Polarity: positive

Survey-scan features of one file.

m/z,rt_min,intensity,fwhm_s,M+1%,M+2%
117.938,19.02,3.6e1,10,-,-
128.955,19.02,3.2e1,9,-,-
163.949,19.02,1.6e1,6,-,-
111.970,19.02,4.1e0,5,-,-
114.073,19.02,3.0e0,4,-,-
258.885,19.03,2.1e1,5,-,-
151.951,19.03,8.3e0,6,-,-
112.961,19.04,6.1e0,6,-,-
119.052,19.04,4.1e0,5,-,-
114.971,19.04,1.2e1,4,-,-
107.954,19.05,2.4e1,19,-,-
133.958,19.05,7.1e0,4,-,-
101.969,19.07,3.6e0,4,-,-
147.063,19.08,6.0e0,3,-,-
163.941,19.09,2.1e1,5,-,-
334.820,19.09,2.0e0,3,-,-
100.934,19.10,1.4e1,5,-,-
117.939,19.11,4.3e1,5,-,-
142.962,19.11,1.6e1,4,-,-
144.992,19.11,3.0e0,5,-,-
135.953,19.12,4.0e1,8,-,-
119.063,19.12,5.1e0,4,-,-
303.897,19.12,3.3e0,6,-,-
149.952,19.14,1.8e1,5,-,-
187.955,19.14,3.0e0,3,-,-
143.961,19.15,2.1e1,5,-,-
100.939,19.15,1.2e1,5,-,-
480.698,19.15,3.0e0,3,-,-
145.931,19.15,3.5e1,7,-,-
156.972,19.16,5.6e0,5,-,-
128.959,19.18,3.2e1,5,-,-
124.959,19.18,2.0e0,6,-,-
130.969,19.19,3.0e1,9,-,-
116.956,19.20,8.1e0,3,-,-
164.105,19.20,4.1e0,5,-,-
107.951,19.24,2.3e1,9,-,-
100.928,19.25,9.1e0,6,-,-
114.075,19.25,5.6e0,4,-,-
159.969,19.26,1.5e1,4,-,-
100.934,19.26,1.1e1,12,-,-
